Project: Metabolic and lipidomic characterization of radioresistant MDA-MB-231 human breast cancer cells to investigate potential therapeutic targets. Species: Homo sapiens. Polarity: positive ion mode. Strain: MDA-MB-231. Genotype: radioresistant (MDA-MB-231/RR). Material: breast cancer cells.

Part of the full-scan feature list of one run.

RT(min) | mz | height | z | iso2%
0.71 | 616.0 | 1.5e4 | - | -
0.71 | 840.0 | 1.4e4 | - | -
0.71 | 1057.7 | 1.3e4 | - | -
0.71 | 1058.3 | 1.2e4 | - | -
0.71 | 706.7 | 2.6e4 | - | -
0.71 | 579.2 | 2.4e4 | - | -
0.71 | 783.5 | 2.4e4 | - | -
0.71 | 821.2 | 2.3e4 | - | -
0.71 | 744.6 | 2.1e4 | - | -
0.71 | 575.6 | 1.8e4 | - | -
0.71 | 766.4 | 1.8e4 | - | -
0.71 | 671.0 | 1.7e4 | - | -
0.71 | 704.8 | 1.7e4 | - | -
0.71 | 1169.4 | 1.5e4 | - | -
0.71 | 806.8 | 1.3e4 | - | -
0.71 | 968.3 | 1.2e4 | - | -
0.71 | 756.5 | 1.2e4 | - | -
0.71 | 985.5 | 2.6e4 | - | -
0.71 | 595.4 | 2.6e4 | - | -
0.71 | 797.2 | 2.0e4 | - | -
0.71 | 577.4 | 2.0e4 | - | -
0.71 | 564.2 | 1.9e4 | - | -
0.71 | 922.4 | 1.5e4 | - | -
0.71 | 987.5 | 1.3e4 | - | -
0.71 | 975.5 | 1.2e4 | - | -
0.71 | 960.7 | 1.2e4 | - | -
0.71 | 702.4 | 1.8e4 | - | -
0.71 | 721.7 | 1.8e4 | - | -
0.71 | 827.6 | 1.5e4 | - | -
0.71 | 642.9 | 1.5e4 | - | -
0.71 | 1027.2 | 1.5e4 | - | -
0.71 | 676.7 | 1.4e4 | - | -
0.71 | 920.7 | 1.2e4 | - | -
0.71 | 536.9 | 1.2e4 | - | -
0.72 | 820.7 | 2.5e4 | - | -
0.72 | 833.7 | 2.4e4 | - | -
0.72 | 823.0 | 2.2e4 | - | -
0.72 | 822.6 | 2.1e4 | - | -
0.72 | 791.3 | 2.0e4 | - | -
0.72 | 639.9 | 1.9e4 | - | -
0.72 | 686.1 | 1.8e4 | - | -
0.72 | 809.7 | 1.7e4 | - | -
0.72 | 750.3 | 1.7e4 | - | -
0.72 | 643.3 | 1.6e4 | - | -
0.72 | 1044.0 | 1.6e4 | - | -
0.72 | 1071.1 | 1.5e4 | 1 | -
0.72 | 791.9 | 1.4e4 | - | -
0.72 | 671.7 | 1.4e4 | - | -
0.72 | 620.3 | 1.2e4 | - | -
0.72 | 625.2 | 2.6e4 | - | -
0.72 | 626.4 | 2.5e4 | - | -
0.72 | 641.0 | 2.3e4 | - | -
0.72 | 684.3 | 2.2e4 | - | -
0.72 | 831.9 | 2.0e4 | - | -
0.72 | 586.2 | 2.0e4 | - | -
0.72 | 812.1 | 1.5e4 | - | -
0.72 | 793.1 | 1.4e4 | - | -
0.72 | 1032.8 | 1.4e4 | - | -
0.72 | 844.2 | 1.4e4 | - | -
0.72 | 894.1 | 1.2e4 | - | -
0.72 | 735.1 | 1.2e4 | - | -
0.72 | 849.3 | 1.2e4 | - | -
0.72 | 986.5 | 2.1e4 | - | -
0.72 | 718.6 | 2.0e4 | - | -
0.72 | 597.1 | 1.7e4 | - | -
0.72 | 764.4 | 1.7e4 | - | -
0.72 | 694.0 | 1.7e4 | - | -
0.72 | 926.7 | 1.6e4 | - | -
0.72 | 1039.6 | 1.6e4 | - | -
0.72 | 605.0 | 1.6e4 | - | -
0.72 | 1019.1 | 1.6e4 | - | -
0.72 | 835.6 | 1.5e4 | - | -
0.72 | 717.8 | 1.5e4 | - | -
0.72 | 843.7 | 1.4e4 | - | -
0.72 | 1045.8 | 1.4e4 | - | -
0.72 | 670.7 | 1.4e4 | - | -
0.72 | 567.0 | 1.4e4 | - | -
0.72 | 581.5 | 1.3e4 | - | -
0.72 | 829.0 | 1.3e4 | - | -
0.72 | 593.2 | 2.6e4 | - | -
0.72 | 813.5 | 2.3e4 | - | -
0.72 | 796.1 | 2.2e4 | - | -
0.72 | 579.7 | 2.1e4 | - | -
0.72 | 624.2 | 2.1e4 | - | -
0.72 | 623.1 | 2.1e4 | - | -
0.72 | 638.8 | 2.1e4 | - | -
0.72 | 985.2 | 2.0e4 | - | -
0.72 | 757.9 | 1.9e4 | - | -
0.72 | 1056.3 | 1.8e4 | 1 | -
0.72 | 575.6 | 1.7e4 | - | -
0.72 | 641.6 | 1.6e4 | - | -
0.72 | 1042.3 | 1.6e4 | 1 | -
0.72 | 716.8 | 1.6e4 | - | -
0.72 | 1155.8 | 1.6e4 | - | -
0.72 | 1042.7 | 1.5e4 | - | -
0.72 | 772.8 | 1.4e4 | - | -
0.72 | 1040.0 | 1.4e4 | - | -
0.72 | 944.7 | 1.3e4 | - | -
0.72 | 904.4 | 1.3e4 | - | -
0.72 | 648.3 | 1.3e4 | - | -
